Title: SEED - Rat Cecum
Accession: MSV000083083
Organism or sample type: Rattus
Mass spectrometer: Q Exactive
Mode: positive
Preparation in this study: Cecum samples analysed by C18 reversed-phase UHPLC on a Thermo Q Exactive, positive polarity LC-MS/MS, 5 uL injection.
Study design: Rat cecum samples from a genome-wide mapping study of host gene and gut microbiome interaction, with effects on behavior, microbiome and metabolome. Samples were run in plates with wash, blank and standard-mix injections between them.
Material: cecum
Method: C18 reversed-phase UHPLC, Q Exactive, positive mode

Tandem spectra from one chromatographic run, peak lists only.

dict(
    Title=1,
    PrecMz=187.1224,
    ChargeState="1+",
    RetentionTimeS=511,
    mz=[187.1227, 88.0217, 122.9645],
    intensity=[999, 91, 90]
)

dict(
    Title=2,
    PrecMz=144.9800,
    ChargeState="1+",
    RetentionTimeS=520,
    mz=[121.9660, 62.9294, 103.9554, 144.9819],
    intensity=[999, 210, 128, 39]
)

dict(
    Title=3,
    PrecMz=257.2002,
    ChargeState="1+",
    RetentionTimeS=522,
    mz=[257.2016, 87.9771, 215.7977],
    intensity=[999, 112, 66]
)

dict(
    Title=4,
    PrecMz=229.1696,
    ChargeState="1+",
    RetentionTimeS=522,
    mz=[229.1695, 228.1745, 228.2325, 229.1425],
    intensity=[999, 127, 126, 113]
)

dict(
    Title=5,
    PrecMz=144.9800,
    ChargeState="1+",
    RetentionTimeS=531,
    mz=[121.9660, 62.9294, 103.9554, 144.9819],
    intensity=[999, 199, 130, 50]
)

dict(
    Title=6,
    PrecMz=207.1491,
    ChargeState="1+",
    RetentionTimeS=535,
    mz=[115.9639, 207.1488, 133.9745, 148.1118, 165.9909, 184.0011, 80.9481, 122.0964, 116.9719, 166.0964, 108.0805, 190.0980],
    intensity=[999, 410, 274, 100, 99, 87, 61, 31, 25, 24, 22, 22]
)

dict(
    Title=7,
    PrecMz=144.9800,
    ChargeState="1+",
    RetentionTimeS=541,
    mz=[121.9660, 62.9294, 103.9555, 144.9820, 120.9649],
    intensity=[999, 230, 125, 55, 31]
)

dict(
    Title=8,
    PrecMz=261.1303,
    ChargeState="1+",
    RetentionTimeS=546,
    mz=[261.1315, 202.1582, 136.0987, 67.9745],
    intensity=[999, 149, 117, 99]
)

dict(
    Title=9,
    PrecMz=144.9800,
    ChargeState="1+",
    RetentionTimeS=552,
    mz=[121.9660, 62.9294, 103.9554, 144.9820],
    intensity=[999, 205, 147, 55]
)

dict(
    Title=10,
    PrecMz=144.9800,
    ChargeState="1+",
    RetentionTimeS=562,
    mz=[121.9660, 62.9294, 103.9554, 144.9818, 80.9398],
    intensity=[999, 163, 134, 47, 21]
)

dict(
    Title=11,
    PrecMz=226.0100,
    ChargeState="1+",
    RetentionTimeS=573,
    mz=[103.8969, 83.0856, 112.8523, 84.0628, 75.0892, 56.9344],
    intensity=[999, 914, 865, 799, 787, 706]
)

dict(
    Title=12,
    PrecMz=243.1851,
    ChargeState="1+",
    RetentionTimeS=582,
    mz=[243.1859, 117.0396, 83.0219, 137.9314, 111.9964],
    intensity=[999, 59, 56, 55, 55]
)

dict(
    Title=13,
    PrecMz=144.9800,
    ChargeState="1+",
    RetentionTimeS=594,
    mz=[121.9660, 62.9294, 103.9554, 144.9820, 120.9649],
    intensity=[999, 203, 124, 43, 30]
)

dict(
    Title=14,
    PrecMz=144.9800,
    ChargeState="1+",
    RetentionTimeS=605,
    mz=[121.9660, 62.9294, 103.9555, 144.9818, 120.9648],
    intensity=[999, 190, 113, 48, 33]
)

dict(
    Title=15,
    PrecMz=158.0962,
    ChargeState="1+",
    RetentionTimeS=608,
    mz=[158.0962, 117.9594, 102.0911, 103.9251, 86.0949, 93.0344, 91.0886, 52.0683],
    intensity=[999, 186, 82, 56, 51, 44, 43, 37]
)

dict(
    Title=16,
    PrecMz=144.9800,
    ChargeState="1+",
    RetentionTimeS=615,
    mz=[121.9660, 62.9294, 103.9555, 144.9821, 120.9650],
    intensity=[999, 193, 120, 44, 25]
)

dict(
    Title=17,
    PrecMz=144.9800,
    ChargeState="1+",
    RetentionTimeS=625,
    mz=[121.9660, 62.9293, 103.9554, 144.9817, 120.9652],
    intensity=[999, 188, 140, 48, 27]
)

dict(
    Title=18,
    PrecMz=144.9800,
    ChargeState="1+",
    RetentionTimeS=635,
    mz=[121.9660, 62.9294, 103.9555, 144.9820],
    intensity=[999, 177, 131, 58]
)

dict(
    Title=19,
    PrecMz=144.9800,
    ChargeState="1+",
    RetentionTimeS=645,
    mz=[121.9660, 62.9294, 103.9554, 144.9820, 120.9650],
    intensity=[999, 171, 121, 50, 23]
)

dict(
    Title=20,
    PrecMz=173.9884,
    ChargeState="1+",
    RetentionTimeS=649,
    mz=[132.0809, 94.0013, 92.8849],
    intensity=[999, 959, 836]
)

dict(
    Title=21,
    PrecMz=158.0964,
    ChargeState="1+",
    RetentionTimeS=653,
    mz=[158.0963, 90.9766, 102.0912, 123.9334, 70.8849],
    intensity=[999, 335, 68, 42, 32]
)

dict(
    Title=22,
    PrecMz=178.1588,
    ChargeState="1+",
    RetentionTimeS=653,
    mz=[178.1587, 52.9070],
    intensity=[999, 12]
)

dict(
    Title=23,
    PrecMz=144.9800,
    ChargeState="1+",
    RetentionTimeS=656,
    mz=[121.9660, 62.9294, 103.9556, 144.9823],
    intensity=[999, 187, 119, 33]
)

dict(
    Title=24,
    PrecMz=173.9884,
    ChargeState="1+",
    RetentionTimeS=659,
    mz=[132.0810, 104.0507, 107.0048],
    intensity=[999, 545, 480]
)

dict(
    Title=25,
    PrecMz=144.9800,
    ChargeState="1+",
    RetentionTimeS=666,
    mz=[121.9660, 62.9294, 103.9553, 144.9820],
    intensity=[999, 197, 119, 47]
)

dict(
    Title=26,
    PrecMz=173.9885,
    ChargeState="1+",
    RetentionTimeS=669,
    mz=[132.0800, 87.9770],
    intensity=[999, 784]
)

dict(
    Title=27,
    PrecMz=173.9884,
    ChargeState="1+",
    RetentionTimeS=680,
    mz=[148.1169, 118.0101, 71.8959],
    intensity=[999, 771, 746]
)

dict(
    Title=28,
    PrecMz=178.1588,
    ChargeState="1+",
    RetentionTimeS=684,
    mz=[178.1588, 177.1386, 178.1218, 178.0965, 177.1148],
    intensity=[999, 119, 104, 21, 20]
)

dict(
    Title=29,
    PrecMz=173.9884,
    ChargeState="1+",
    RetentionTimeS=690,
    mz=[132.0809, 118.9663],
    intensity=[999, 526]
)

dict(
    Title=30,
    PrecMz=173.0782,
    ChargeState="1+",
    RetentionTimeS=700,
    mz=[173.0783, 77.0917],
    intensity=[999, 12]
)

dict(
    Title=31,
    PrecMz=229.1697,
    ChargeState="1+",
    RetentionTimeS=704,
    mz=[229.1693, 211.1252, 148.0859, 188.0926, 62.0570],
    intensity=[999, 106, 66, 23, 13]
)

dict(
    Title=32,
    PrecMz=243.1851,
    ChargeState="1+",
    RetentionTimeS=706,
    mz=[243.1850, 184.8890, 200.1438, 197.8100, 220.8866],
    intensity=[999, 320, 49, 39, 35]
)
